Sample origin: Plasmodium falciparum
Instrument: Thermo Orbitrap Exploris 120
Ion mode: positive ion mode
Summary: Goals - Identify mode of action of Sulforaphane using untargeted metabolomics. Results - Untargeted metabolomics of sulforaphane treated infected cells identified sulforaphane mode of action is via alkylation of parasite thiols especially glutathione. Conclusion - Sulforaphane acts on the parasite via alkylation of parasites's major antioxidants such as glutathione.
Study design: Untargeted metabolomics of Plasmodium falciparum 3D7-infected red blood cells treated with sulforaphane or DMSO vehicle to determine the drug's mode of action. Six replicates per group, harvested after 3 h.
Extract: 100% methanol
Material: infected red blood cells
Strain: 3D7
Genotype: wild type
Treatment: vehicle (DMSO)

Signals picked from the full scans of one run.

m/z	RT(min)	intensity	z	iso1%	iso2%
100.112	3.60	5.4e5	-	-	-
92.958	3.60	3.2e5	-	-	-
213.098	3.61	2.2e6	-	-	-
777.611	3.61	7.3e5	-	-	-
839.563	3.61	6.6e5	-	-	-
608.526	3.61	5.2e5	-	-	-
222.112	3.61	4.2e5	-	-	-
90.179	3.61	4.1e5	-	-	-
717.562	3.61	4.1e5	-	-	-
114.091	3.61	3.4e5	-	-	-
80.037	3.61	2.8e5	-	-	-
83.618	3.61	2.4e5	-	-	-
610.541	3.63	1.7e6	-	-	-
747.607	3.63	1.5e6	-	-	-
635.544	3.63	8.3e5	-	-	-
756.590	3.63	4.8e5	-	-	-
809.654	3.63	4.5e5	-	-	-
269.128	3.63	3.6e5	-	-	-
132.102	3.63	3.6e5	-	-	-
86.729	3.63	2.3e5	-	-	-
776.559	3.64	1.6e6	-	-	-
800.617	3.64	1.4e6	-	-	-
758.606	3.64	1.1e6	-	-	-
774.637	3.64	6.3e5	-	-	-
684.556	3.64	4.6e5	-	-	-
190.148	3.64	4.1e5	-	-	-
763.532	3.64	2.9e5	-	-	-
754.569	3.66	7.0e5	-	-	-
349.274	3.66	5.5e5	-	-	-
794.590	3.66	5.0e5	-	-	-
815.563	3.66	4.1e5	-	-	-
732.588	3.67	5.2e5	-	-	-
767.579	3.67	4.2e5	-	-	-
880.592	3.69	5.5e5	-	-	-
659.544	3.69	4.2e5	-	-	-
87.177	3.70	1.6e6	-	-	-
777.617	3.70	8.9e5	-	-	-
761.647	3.70	8.7e5	-	-	-
687.576	3.70	5.5e5	-	-	-
123.055	3.70	3.7e5	-	-	-
190.107	3.70	3.6e5	-	-	-
758.626	3.70	2.8e5	-	-	-
540.535	3.70	2.6e5	-	-	-
734.626	3.72	1.0e6	-	-	-
166.086	3.72	7.5e5	-	-	-
761.518	3.72	6.2e5	-	-	-
795.610	3.72	4.0e5	-	-	-
365.207	3.72	3.1e5	-	-	-
790.537	3.72	3.1e5	-	-	-
172.116	3.72	2.6e5	-	-	-
760.656	3.73	8.3e5	-	-	-
80.062	3.73	2.5e5	-	-	-
822.637	3.73	2.4e5	-	-	-
761.634	3.75	1.5e6	-	-	-
86.067	3.75	1.2e6	-	-	-
86.179	3.75	5.2e5	-	-	-
971.673	3.75	4.4e5	-	-	-
760.694	3.75	4.1e5	-	-	-
83.177	3.75	3.3e5	-	-	-
616.177	3.75	3.1e5	-	-	-
82.840	3.75	2.6e5	-	-	-
757.594	3.77	4.6e5	-	-	-
288.093	3.77	3.5e5	-	-	-
871.758	3.77	3.5e5	-	-	-
811.530	3.77	2.7e5	-	-	-
84.509	3.78	8.1e5	-	-	-
760.526	3.80	1.4e6	-	-	-
761.552	3.80	1.2e6	-	-	-
786.553	3.80	6.9e5	-	-	-
566.551	3.80	4.5e5	-	-	-
734.514	3.80	4.2e5	-	-	-
90.403	3.80	2.6e5	-	-	-
904.590	3.80	2.2e5	-	-	-
788.667	3.81	2.4e6	-	-	-
79.838	3.81	1.6e6	-	-	-
89.071	3.81	4.8e5	-	-	-
759.224	3.81	4.7e5	-	-	-
90.291	3.81	4.2e5	-	-	-
145.097	3.81	4.0e5	-	-	-
79.614	3.81	3.2e5	-	-	-
760.708	3.81	2.9e5	-	-	-
269.161	3.81	2.3e5	-	-	-
118.086	3.83	1.7e6	-	-	-
339.290	3.83	6.1e5	-	-	-
472.358	3.83	5.7e5	-	-	-
340.260	3.83	5.5e5	-	-	-
207.124	3.83	3.4e5	-	-	-
538.163	3.83	2.7e5	-	-	-
214.091	3.84	1.3e6	-	-	-
87.177	3.84	1.3e6	-	-	-
883.611	3.84	6.7e5	-	-	-
82.729	3.84	5.0e5	-	-	-
625.236	3.84	3.8e5	-	-	-
631.622	3.84	2.7e5	-	-	-
626.572	3.86	4.5e5	-	-	-
698.256	3.86	3.6e5	-	-	-
100.076	3.86	3.0e5	-	-	-
359.371	3.87	7.0e5	-	-	-
239.139	3.87	4.9e5	-	-	-
213.095	3.87	2.6e5	-	-	-
471.354	3.89	1.9e6	-	-	-
131.118	3.89	4.1e5	-	-	-
752.525	3.89	3.7e5	-	-	-
229.155	3.89	3.3e5	-	-	-
540.536	3.89	3.1e5	-	-	-
90.634	3.89	2.7e5	-	-	-
761.542	3.90	1.5e6	-	-	-
779.578	3.90	1.0e6	-	-	-
734.526	3.90	9.9e5	-	-	-
760.669	3.90	5.7e5	-	-	-
760.475	3.90	5.2e5	-	-	-
162.149	3.90	5.0e5	-	-	-
623.616	3.90	2.6e5	-	-	-
79.950	3.92	6.3e5	-	-	-
767.579	3.92	2.8e5	-	-	-
575.503	3.92	2.6e5	-	-	-
90.091	3.93	1.9e6	-	-	-
758.606	3.93	1.0e6	-	-	-
839.634	3.93	6.4e5	-	-	-
83.618	3.93	2.6e5	-	-	-
151.096	3.95	8.5e5	-	-	-
760.657	3.95	8.0e5	-	-	-
112.087	3.95	6.9e5	-	-	-
222.113	3.95	4.3e5	-	-	-
614.563	3.95	4.1e5	-	-	-
633.528	3.95	3.5e5	-	-	-
733.591	3.95	3.0e5	-	-	-
751.597	3.95	2.4e5	-	-	-
777.618	3.96	8.7e5	-	-	-
766.558	3.98	3.3e5	-	-	-
190.148	3.98	2.8e5	-	-	-
341.305	3.98	2.5e5	-	-	-
440.250	3.99	3.5e5	-	-	-
194.085	4.01	6.2e5	-	-	-
719.576	4.01	5.7e5	-	-	-
269.161	4.01	3.2e5	-	-	-
196.097	4.01	2.8e5	-	-	-
704.560	4.01	2.5e5	-	-	-
82.505	4.01	2.3e5	-	-	-
760.669	4.02	4.8e5	-	-	-
763.532	4.02	4.1e5	-	-	-
698.255	4.02	4.0e5	-	-	-
168.123	4.02	3.5e5	-	-	-
608.525	4.02	3.0e5	-	-	-
824.617	4.02	2.6e5	-	-	-
90.410	4.04	1.2e6	-	-	-
663.575	4.04	8.7e5	-	-	-
330.337	4.04	5.8e5	-	-	-
689.592	4.04	5.5e5	-	-	-
721.594	4.04	5.0e5	-	-	-
760.500	4.04	4.9e5	-	-	-
85.395	4.04	4.1e5	-	-	-
760.682	4.04	3.8e5	-	-	-
313.274	4.04	2.9e5	-	-	-
90.634	4.04	2.9e5	-	-	-
194.118	4.04	2.8e5	-	-	-
783.637	4.04	2.6e5	-	-	-
717.563	4.04	2.6e5	-	-	-
124.087	4.04	2.5e5	-	-	-
790.672	4.04	2.4e5	-	-	-
810.653	4.04	2.3e5	-	-	-
539.523	4.05	2.5e5	-	-	-
778.623	4.07	3.4e5	-	-	-
758.625	4.07	2.8e5	-	-	-
628.602	4.07	2.5e5	-	-	-
90.067	4.08	7.4e5	-	-	-
611.544	4.08	6.7e5	-	-	-
90.522	4.08	6.0e5	-	-	-
631.622	4.08	4.3e5	-	-	-
174.128	4.08	2.5e5	-	-	-
727.546	4.08	2.4e5	-	-	-
788.567	4.10	1.3e6	1	56	-
735.629	4.10	3.9e5	-	-	-
841.577	4.10	2.9e5	-	-	-
794.590	4.10	2.6e5	-	-	-
130.086	4.10	2.3e5	-	-	-
760.221	4.12	3.5e5	-	-	-
213.123	4.12	2.3e5	-	-	-
132.102	4.13	2.5e5	-	-	-
569.570	4.13	2.4e5	-	-	-
786.538	4.13	2.4e5	-	-	-
772.621	4.15	1.4e6	-	-	-
624.236	4.15	5.1e5	1	58	-
865.580	4.15	3.5e5	-	-	-
189.123	4.15	3.3e5	-	-	-
340.260	4.16	3.2e5	-	-	-
676.546	4.16	2.7e5	-	-	-
646.614	4.18	1.5e6	1	47	-
133.133	4.18	4.2e5	-	-	-
665.591	4.18	4.1e5	-	-	-
1002.774	4.18	3.5e5	-	-	-
190.148	4.18	2.6e5	-	-	-
95.060	4.19	6.5e5	-	-	-
766.612	4.19	2.8e5	-	-	-
738.542	4.19	2.4e5	-	-	-
801.619	4.21	8.2e5	-	-	-
732.589	4.21	6.5e5	-	-	-
704.560	4.21	3.0e5	-	-	-
815.637	4.22	1.2e6	-	-	-
750.591	4.22	1.1e6	-	-	-
761.529	4.22	6.7e5	-	-	-
760.501	4.22	5.3e5	-	-	-
239.139	4.22	3.0e5	-	-	-
720.588	4.25	1.1e6	-	-	-
300.278	4.25	3.2e5	-	-	-
79.838	4.27	1.5e6	-	-	-
72.081	4.27	1.4e6	-	-	-
882.607	4.27	1.3e6	-	-	-
605.550	4.27	8.6e5	1	52	-
620.598	4.27	5.8e5	-	-	-
790.677	4.27	3.4e5	-	-	-
783.607	4.27	2.7e5	-	-	-
760.621	4.28	2.1e6	-	-	-
773.626	4.28	7.2e5	-	-	-
734.613	4.28	6.0e5	-	-	-
219.134	4.28	3.2e5	-	-	-
83.177	4.28	2.8e5	-	-	-
778.575	4.30	1.9e6	-	-	-
82.953	4.30	1.1e6	-	-	-
775.640	4.30	4.5e5	-	-	-
190.148	4.30	2.5e5	-	-	-
662.572	4.31	1.8e6	-	-	-
166.089	4.31	6.1e5	-	-	-
782.602	4.31	5.7e5	-	-	-
642.594	4.31	4.8e5	-	-	-
823.605	4.31	2.6e5	-	-	-
664.589	4.33	7.8e5	-	-	-
790.681	4.33	2.9e5	-	-	-
343.198	4.34	5.6e5	-	-	-
760.476	4.34	3.7e5	-	-	-
803.691	4.36	4.1e5	-	-	-
674.645	4.36	2.6e5	-	-	-
745.622	4.36	2.3e5	-	-	-
90.410	4.37	1.6e6	-	-	-
82.953	4.37	1.1e6	-	-	-
781.594	4.37	1.0e6	-	-	-
761.530	4.37	7.1e5	-	-	-
566.551	4.37	3.0e5	-	-	-
797.626	4.37	2.6e5	-	-	-
677.664	4.37	2.4e5	-	-	-
755.542	4.37	2.3e5	-	-	-
754.575	4.39	8.9e5	-	-	-
568.566	4.39	5.2e5	-	-	-
757.595	4.39	2.6e5	-	-	-
777.620	4.40	9.9e5	-	-	-
1028.789	4.40	3.8e5	-	-	-
704.559	4.40	2.8e5	-	-	-
814.630	4.42	2.2e6	-	-	-
87.848	4.42	1.1e6	-	-	-
749.625	4.42	7.7e5	-	-	-
789.571	4.42	7.2e5	-	-	-
734.534	4.42	3.2e5	-	-	-
758.627	4.42	2.9e5	-	-	-
628.602	4.42	2.7e5	-	-	-
1003.778	4.42	2.6e5	-	-	-
190.148	4.42	2.2e5	-	-	-
802.632	4.43	2.4e6	1	54	24
780.590	4.43	2.2e6	-	-	-
84.734	4.43	1.9e6	-	-	-
765.610	4.43	1.2e6	1	29	-
84.846	4.43	1.0e6	-	-	-
688.587	4.43	9.4e5	-	-	-
774.637	4.43	8.8e5	-	-	-
1033.823	4.43	4.0e5	-	-	-
759.609	4.43	3.6e5	-	-	-
300.278	4.43	3.3e5	-	-	-
863.791	4.43	2.8e5	-	-	-
72.070	4.43	2.6e5	-	-	-
687.199	4.43	2.5e5	-	-	-
214.099	4.43	2.3e5	-	-	-
892.738	4.43	2.3e5	-	-	-
771.608	4.45	2.8e5	-	-	-
79.022	4.48	2.2e5	-	-	-
622.614	4.49	8.8e5	-	-	-
754.566	4.49	6.2e5	-	-	-
239.139	4.49	3.0e5	-	-	-
726.544	4.49	2.4e5	-	-	-
760.513	4.51	4.8e5	-	-	-
538.163	4.51	3.2e5	-	-	-
613.183	4.51	2.8e5	-	-	-
641.592	4.52	1.7e6	-	-	-
919.758	4.52	2.6e5	-	-	-
630.618	4.54	9.9e5	-	-	-
634.649	4.54	2.5e5	-	-	-
745.621	4.54	2.5e5	-	-	-
761.543	4.56	8.5e5	-	-	-
417.198	4.56	6.0e5	-	-	-
343.161	4.56	2.2e5	-	-	-
782.605	4.57	5.3e5	-	-	-
797.626	4.57	3.1e5	-	-	-
677.664	4.57	2.7e5	-	-	-
234.077	4.57	2.5e5	-	-	-
631.622	4.59	5.1e5	-	-	-
1002.774	4.59	3.8e5	-	-	-
788.693	4.59	3.2e5	-	-	-
718.594	4.59	3.1e5	-	-	-
762.650	4.59	2.3e5	-	-	-
575.503	4.59	2.3e5	-	-	-
720.549	4.60	2.3e6	-	-	-
224.128	4.60	6.7e5	-	-	-
79.029	4.60	2.8e5	-	-	-
748.620	4.62	1.3e6	-	-	-
971.790	4.62	2.4e5	-	-	-
788.567	4.63	1.1e6	-	-	-
777.621	4.63	1.1e6	-	-	-
314.280	4.63	8.2e5	-	-	-
118.123	4.63	5.8e5	-	-	-
676.660	4.63	5.0e5	-	-	-
183.160	4.63	3.3e5	-	-	-
809.654	4.63	3.0e5	-	-	-
971.673	4.63	2.6e5	-	-	-
906.842	4.63	2.5e5	-	-	-
1004.789	4.65	1.0e6	-	-	-
215.139	4.65	6.2e5	-	-	-
755.577	4.65	5.0e5	-	-	-
819.666	4.65	4.5e5	-	-	-
775.641	4.65	4.1e5	-	-	-
636.629	4.65	2.6e5	-	-	-
113.107	4.66	4.3e5	-	-	-
604.538	4.66	3.4e5	-	-	-
768.590	4.66	2.8e5	-	-	-
790.679	4.66	2.5e5	-	-	-
634.613	4.68	2.3e5	-	-	-
185.128	4.69	6.8e5	-	-	-
889.804	4.71	2.2e5	-	-	-
1005.793	4.72	6.9e5	-	-	-
1029.793	4.72	2.8e5	-	-	-
174.128	4.72	2.7e5	-	-	-
783.608	4.72	2.7e5	-	-	-
90.410	4.74	1.6e6	-	-	-
623.617	4.75	4.2e5	-	-	-
726.544	4.75	3.2e5	-	-	-
1030.805	4.77	7.4e5	1	82	-
708.545	4.77	3.3e5	-	-	-
761.518	4.77	2.5e5	-	-	-
720.551	4.78	2.1e6	-	-	-
818.664	4.78	8.8e5	-	-	-
868.738	4.78	5.3e5	-	-	-
87.519	4.78	4.6e5	-	-	-
674.646	4.78	3.9e5	-	-	-
790.680	4.78	3.5e5	-	-	-
893.743	4.80	2.6e5	-	-	-
788.526	4.81	2.7e5	-	-	-
603.535	4.83	6.6e5	-	-	-
973.804	4.83	3.6e5	-	-	-
778.624	4.84	3.2e5	-	-	-
766.613	4.84	2.6e5	-	-	-
855.579	4.87	2.5e5	-	-	-
720.551	4.89	1.7e6	-	-	-
894.755	4.89	1.3e6	-	-	-
651.649	4.89	8.5e5	-	-	-
906.841	4.89	2.6e5	-	-	-
87.848	4.89	2.3e5	-	-	-
90.522	4.91	8.9e5	-	-	-
87.519	4.91	4.8e5	-	-	-
884.770	4.91	4.7e5	-	-	-
632.634	4.91	3.7e5	-	-	-
790.683	4.91	2.8e5	-	-	-
834.755	4.91	2.4e5	-	-	-
81.045	4.92	2.3e6	-	-	-
792.635	4.92	9.6e5	-	-	-
90.746	4.92	4.9e5	-	-	-
884.613	4.92	3.2e5	-	-	-
889.804	4.92	2.8e5	-	-	-
788.691	4.92	2.4e5	-	-	-
771.608	4.92	2.2e5	-	-	-
946.786	4.94	9.6e5	-	-	-
918.755	4.94	5.4e5	-	-	-
972.801	4.95	5.0e5	-	-	-
885.775	4.95	2.7e5	-	-	-
194.118	4.95	2.7e5	-	-	-
754.574	4.97	5.5e5	-	-	-
765.527	4.97	3.3e5	-	-	-
725.532	4.97	2.5e5	-	-	-
881.594	4.97	2.3e5	-	-	-
452.322	4.98	4.8e5	-	-	-
888.801	4.98	4.6e5	-	-	-
831.697	4.98	2.4e5	-	-	-
920.770	5.00	1.5e6	-	-	-
886.785	5.00	4.4e5	-	-	-
820.738	5.00	3.2e5	-	-	-
971.790	5.00	2.5e5	-	-	-
809.654	5.00	2.4e5	-	-	-
786.553	5.00	2.2e5	-	-	-
720.552	5.01	1.8e6	-	-	-
650.646	5.01	1.6e6	-	-	-
944.771	5.01	5.5e5	-	-	-
919.758	5.01	3.9e5	-	-	-
908.769	5.01	2.2e5	-	-	-
822.756	5.03	7.2e5	-	-	-
892.738	5.03	3.9e5	-	-	-
679.512	5.03	2.5e5	-	-	-
846.755	5.06	9.8e5	-	-	-
743.578	5.06	2.6e5	-	-	-
947.790	5.07	6.7e5	-	-	-
858.755	5.07	2.9e5	-	-	-
719.577	5.07	2.8e5	-	-	-
384.221	5.07	2.4e5	-	-	-
880.591	5.09	4.3e5	-	-	-
860.770	5.09	4.3e5	-	-	-
